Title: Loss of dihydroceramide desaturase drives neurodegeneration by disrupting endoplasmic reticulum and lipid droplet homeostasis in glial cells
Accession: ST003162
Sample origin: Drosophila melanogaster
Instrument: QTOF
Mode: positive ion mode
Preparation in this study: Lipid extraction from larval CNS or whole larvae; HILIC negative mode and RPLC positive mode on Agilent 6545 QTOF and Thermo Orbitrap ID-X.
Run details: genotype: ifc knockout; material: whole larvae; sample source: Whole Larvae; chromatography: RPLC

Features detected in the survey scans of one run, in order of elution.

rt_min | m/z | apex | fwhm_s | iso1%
1.73 | 367.296 | 1.8e3 | 4 | -
1.73 | 910.835 | 1.8e3 | 5 | 128
1.73 | 570.343 | 1.3e3 | 4 | -
1.74 | 218.134 | 3.0e3 | 23 | -
1.74 | 257.057 | 2.2e3 | 4 | -
1.74 | 911.837 | 1.4e3 | 5 | -
1.74 | 825.928 | 2.3e3 | 4 | 85
1.75 | 833.915 | 2.1e3 | 4 | 79
1.75 | 233.079 | 1.4e3 | 5 | -
1.76 | 101.060 | 4.1e3 | 4 | -
1.76 | 257.136 | 3.7e3 | 4 | -
1.76 | 115.085 | 2.1e3 | 7 | -
1.76 | 273.110 | 1.8e3 | 4 | -
1.76 | 227.168 | 1.7e3 | 3 | -
1.76 | 345.168 | 1.5e3 | 2 | -
1.77 | 314.232 | 6.4e3 | 5 | -
1.77 | 324.238 | 4.0e3 | 4 | -
1.77 | 329.193 | 3.6e3 | 4 | 28
1.77 | 235.154 | 2.3e3 | 5 | -
1.77 | 814.938 | 2.2e3 | 4 | 95
1.78 | 232.165 | 7.1e3 | 27 | -
1.78 | 583.377 | 3.6e3 | 7 | 80
1.79 | 326.254 | 4.9e3 | 4 | 17
1.79 | 267.158 | 1.9e3 | 5 | -
1.79 | 1165.747 | 1.5e3 | 6 | 49
1.79 | 97.039 | 1.3e3 | 9 | -
1.79 | 195.122 | 1.3e3 | 3 | -
1.79 | 347.183 | 3.8e3 | 4 | -
1.79 | 358.259 | 3.5e3 | 4 | -
1.79 | 352.217 | 3.2e3 | 4 | -
1.79 | 322.213 | 2.1e3 | 4 | 32
1.80 | 126.092 | 3.1e3 | 21 | -
1.80 | 563.051 | 1.5e3 | 36 | -
1.81 | 245.161 | 1.7e3 | 15 | -
1.81 | 246.243 | 1.6e3 | 7 | -
1.81 | 209.154 | 1.3e3 | 10 | -
1.81 | 1118.458 | 1.3e3 | 8 | -
1.81 | 584.381 | 1.3e3 | 9 | -
1.82 | 123.090 | 2.1e3 | 13 | -
1.83 | 393.311 | 4.2e3 | 4 | 30
1.83 | 226.180 | 4.0e3 | 4 | -
1.83 | 244.191 | 3.0e3 | 4 | -
1.83 | 229.145 | 2.2e3 | 5 | -
1.84 | 207.159 | 7.3e3 | 4 | 19
1.84 | 430.316 | 4.0e3 | 4 | 30
1.84 | 101.096 | 3.0e3 | 3 | -
1.84 | 266.172 | 2.9e3 | 3 | -
1.84 | 282.147 | 2.8e3 | 4 | -
1.84 | 57.070 | 2.7e3 | 4 | -
1.84 | 218.211 | 2.4e3 | 4 | -
1.84 | 264.181 | 4.9e3 | 4 | -
1.84 | 83.085 | 2.8e3 | 4 | -
1.84 | 201.091 | 2.3e3 | 2 | -
1.84 | 55.054 | 2.1e3 | 3 | -
1.85 | 59.049 | 5.2e3 | 4 | -
1.85 | 221.175 | 3.1e3 | 7 | -
1.85 | 382.280 | 3.0e3 | 4 | 27
1.85 | 348.274 | 1.4e3 | 6 | -
1.85 | 331.152 | 1.4e3 | 4 | -
1.85 | 308.209 | 1.4e3 | 4 | -
1.85 | 387.236 | 1.3e3 | 5 | -
1.86 | 293.196 | 2.6e3 | 4 | -
1.87 | 243.157 | 3.9e3 | 6 | -
1.87 | 315.178 | 2.5e3 | 4 | -
1.87 | 405.225 | 1.3e3 | 4 | -
1.87 | 385.299 | 1.3e3 | 5 | -
1.88 | 158.095 | 6.9e3 | 4 | 16
1.88 | 265.200 | 3.3e3 | 5 | -
1.88 | 367.269 | 2.0e3 | 5 | -
1.88 | 287.183 | 1.8e3 | 4 | -
1.88 | 282.227 | 1.5e3 | 3 | -
1.89 | 384.296 | 6.2e3 | 5 | -
1.89 | 389.252 | 2.6e3 | 6 | -
1.89 | 236.908 | 1.7e3 | 40 | -
1.90 | 197.101 | 1.5e3 | 3 | -
1.91 | 1033.522 | 7.0e3 | 5 | 124
1.91 | 131.111 | 1.8e3 | 19 | -
1.91 | 1162.185 | 1.5e3 | 14 | -
1.91 | 1016.566 | 1.5e3 | 3 | -
1.91 | 541.069 | 1.3e3 | 23 | -
1.92 | 491.252 | 1.8e3 | 4 | -
1.92 | 488.301 | 1.4e3 | 4 | -
1.93 | 425.136 | 2.3e3 | 3 | 26
1.93 | 475.280 | 2.3e3 | 3 | 33
1.93 | 334.214 | 2.2e3 | 6 | -
1.93 | 387.181 | 2.5e3 | 4 | -
1.93 | 453.295 | 1.3e3 | 4 | -
1.94 | 416.337 | 2.0e3 | 5 | 42
1.94 | 274.184 | 1.8e3 | 3 | -
1.94 | 1162.557 | 1.3e3 | 16 | -
1.95 | 324.229 | 2.5e3 | 7 | -
1.96 | 215.128 | 1.3e3 | 8 | -
1.97 | 131.070 | 3.3e3 | 5 | -
1.98 | 189.112 | 2.2e3 | 6 | -
1.98 | 440.322 | 2.9e3 | 4 | -
1.98 | 137.045 | 2.2e3 | 11 | -
1.98 | 368.265 | 2.2e3 | 5 | -
1.98 | 131.113 | 1.8e3 | 4 | -
1.98 | 113.082 | 1.5e3 | 6 | -
1.99 | 442.338 | 5.3e3 | 5 | 26
1.99 | 261.110 | 4.6e3 | 4 | -
1.99 | 217.998 | 2.0e3 | 27 | -
1.99 | 239.122 | 1.8e3 | 3 | -
1.99 | 295.147 | 1.5e3 | 25 | -
2.00 | 228.196 | 2.8e3 | 8 | -
2.00 | 340.270 | 2.5e3 | 4 | -
2.00 | 374.185 | 1.6e3 | 3 | -
2.00 | 1016.420 | 1.3e3 | 8 | -
2.01 | 163.075 | 2.6e3 | 5 | -
2.01 | 232.227 | 1.8e3 | 3 | -
2.01 | 345.225 | 1.3e3 | 3 | -
2.02 | 517.363 | 5.8e3 | 4 | 37
2.02 | 456.332 | 2.7e3 | 4 | 52
2.02 | 369.260 | 1.3e3 | 6 | -
2.02 | 323.242 | 1.3e3 | 4 | -
2.03 | 301.198 | 3.0e3 | 5 | -
2.03 | 279.218 | 2.3e3 | 9 | -
2.05 | 123.090 | 2.3e3 | 49 | -
2.06 | 476.227 | 2.4e3 | 4 | 34
2.06 | 448.233 | 2.1e3 | 5 | -
2.06 | 369.169 | 1.7e3 | 4 | -
2.07 | 409.161 | 8.0e3 | 4 | 28
2.07 | 446.242 | 7.8e3 | 4 | 23
2.07 | 330.262 | 3.3e3 | 5 | 28
2.07 | 542.249 | 2.6e3 | 4 | 52
2.07 | 508.003 | 1.9e3 | 38 | -
2.07 | 281.100 | 1.8e3 | 5 | -
2.07 | 533.249 | 1.5e3 | 4 | -
2.07 | 518.275 | 1.3e3 | 5 | -
2.08 | 77.037 | 3.6e3 | 4 | -
2.08 | 93.068 | 2.5e3 | 5 | -
2.08 | 527.285 | 1.4e3 | 4 | -
2.08 | 479.311 | 2.4e3 | 5 | 36
2.08 | 501.293 | 2.3e3 | 5 | -
2.08 | 517.268 | 2.1e3 | 4 | -
2.08 | 279.092 | 1.7e3 | 5 | -
2.08 | 1162.311 | 1.4e3 | 3 | -
2.08 | 148.061 | 1.3e3 | 32 | -
2.09 | 137.054 | 2.5e3 | 10 | -
2.10 | 87.044 | 1.8e3 | 5 | -
2.11 | 387.293 | 4.6e3 | 7 | -
2.12 | 498.364 | 2.2e3 | 5 | 37
2.12 | 442.351 | 2.0e3 | 3 | 25
2.12 | 136.061 | 1.5e3 | 13 | -
2.13 | 1118.157 | 1.6e3 | 37 | -
2.13 | 500.379 | 3.8e3 | 6 | -
2.13 | 426.306 | 1.5e3 | 4 | -
2.14 | 374.291 | 6.0e3 | 4 | 27
2.14 | 416.337 | 2.5e3 | 4 | 41
2.14 | 235.190 | 1.6e3 | 7 | -
2.15 | 170.117 | 1.4e3 | 35 | -
2.17 | 415.212 | 2.3e3 | 4 | 40
2.17 | 398.311 | 1.7e3 | 5 | -
2.17 | 327.121 | 1.3e3 | 3 | -
2.18 | 516.331 | 1.5e3 | 4 | 44
2.18 | 306.191 | 1.8e3 | 5 | -
2.18 | 432.234 | 1.4e3 | 4 | -
2.18 | 380.255 | 1.3e3 | 9 | -
2.19 | 225.209 | 5.0e3 | 45 | -
2.19 | 225.113 | 1.3e3 | 4 | -
2.20 | 1016.692 | 1.5e3 | 4 | -
2.21 | 357.286 | 7.1e3 | 4 | 24
2.21 | 498.804 | 1.5e3 | 5 | 73
2.22 | 326.210 | 2.1e3 | 4 | -
2.22 | 376.261 | 1.6e3 | 4 | -
2.23 | 274.274 | 5.5e3 | 5 | 23
2.23 | 1162.183 | 1.7e3 | 3 | -
2.24 | 458.347 | 1.6e3 | 4 | -
2.24 | 352.255 | 1.3e3 | 3 | -
2.25 | 632.415 | 2.6e3 | 3 | 39
2.25 | 275.186 | 2.0e3 | 4 | -
2.26 | 582.246 | 2.2e3 | 4 | -
2.27 | 198.222 | 2.5e3 | 5 | -
2.27 | 210.222 | 2.4e3 | 5 | -
2.27 | 605.237 | 1.5e3 | 4 | -
2.27 | 95.085 | 1.5e3 | 6 | -
2.27 | 976.304 | 1.4e3 | 9 | 65
2.28 | 486.329 | 1.6e3 | 4 | -
2.29 | 142.118 | 2.4e3 | 260 | -
2.29 | 356.281 | 1.9e3 | 7 | -
2.29 | 94.041 | 1.4e3 | 23 | -
2.29 | 515.347 | 1.3e3 | 5 | -
2.29 | 354.285 | 1.3e3 | 8 | -
2.29 | 214.924 | 1.2e3 | 31 | -
2.30 | 136.062 | 1.3e3 | 9 | -
2.31 | 246.153 | 5.3e3 | 5 | 21
2.31 | 402.285 | 3.2e3 | 5 | 38
2.31 | 558.420 | 3.0e3 | 6 | 27
2.31 | 556.406 | 2.0e3 | 5 | 38
2.31 | 229.144 | 1.5e3 | 4 | -
2.32 | 339.121 | 7.6e3 | 5 | 21
2.32 | 512.344 | 4.9e3 | 4 | 36
2.32 | 388.269 | 4.0e3 | 4 | 32
2.32 | 345.203 | 2.6e3 | 5 | -
2.32 | 374.254 | 2.1e3 | 4 | -
2.32 | 111.090 | 2.0e3 | 15 | -
2.33 | 310.258 | 2.0e3 | 6 | -
2.33 | 55.018 | 1.8e3 | 5 | -
2.33 | 294.238 | 1.4e3 | 6 | -
2.34 | 158.154 | 8.1e3 | 3 | 11
